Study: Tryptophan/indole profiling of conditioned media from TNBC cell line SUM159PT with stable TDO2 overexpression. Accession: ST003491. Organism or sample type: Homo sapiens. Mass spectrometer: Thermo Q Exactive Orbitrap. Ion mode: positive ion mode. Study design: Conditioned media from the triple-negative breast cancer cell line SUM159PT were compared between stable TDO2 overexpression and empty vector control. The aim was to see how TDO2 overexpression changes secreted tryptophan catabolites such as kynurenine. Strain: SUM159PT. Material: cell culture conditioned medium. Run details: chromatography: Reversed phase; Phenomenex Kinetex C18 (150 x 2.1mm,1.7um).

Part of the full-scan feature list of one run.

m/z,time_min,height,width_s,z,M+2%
732.553,1.90,2.0e5,6,-,-
808.511,1.90,1.3e5,6,-,-
758.569,1.90,1.2e5,8,1,-
272.258,1.90,1.0e5,2,1,-
704.577,1.90,9.4e4,6,-,-
811.668,1.90,6.3e4,4,-,-
744.553,1.90,4.8e4,4,1,-
813.682,1.90,4.6e4,6,-,-
84.508,1.90,4.4e4,5,-,-
288.253,1.90,4.0e4,3,-,-
343.285,1.90,4.0e4,6,-,-
784.583,1.90,3.2e4,7,1,-
81.617,1.90,2.7e4,3,-,-
730.537,1.90,2.2e4,3,-,-
785.652,1.90,1.6e4,3,-,-
806.568,1.90,1.3e4,4,-,-
357.245,1.90,1.3e4,2,-,-
769.556,1.90,1.3e4,3,-,-
239.117,1.91,2.1e5,2,1,-
200.237,1.91,7.9e4,1,-,-
315.178,1.91,7.5e4,2,-,-
293.195,1.91,6.4e4,2,-,-
227.200,1.91,3.7e4,4,-,-
812.616,1.91,3.6e4,7,-,-
185.153,1.91,2.7e4,2,-,-
167.143,1.91,2.5e4,1,-,-
254.247,1.91,2.5e4,4,-,-
286.201,1.91,1.6e4,3,-,-
302.232,1.91,1.6e4,2,-,-
304.284,1.91,1.6e4,1,-,-
158.154,1.91,1.5e4,1,-,-
748.583,1.91,1.4e4,3,-,-
346.310,1.91,1.2e4,1,-,-
406.338,1.91,1.2e4,3,-,-
391.284,1.91,1.2e4,2,-,-
113.096,1.91,1.2e4,1,-,-
294.227,1.91,1.2e4,3,-,-
774.600,1.91,1.2e4,3,-,-
191.128,1.92,1.6e4,2,-,-
215.164,1.92,1.5e4,5,-,-
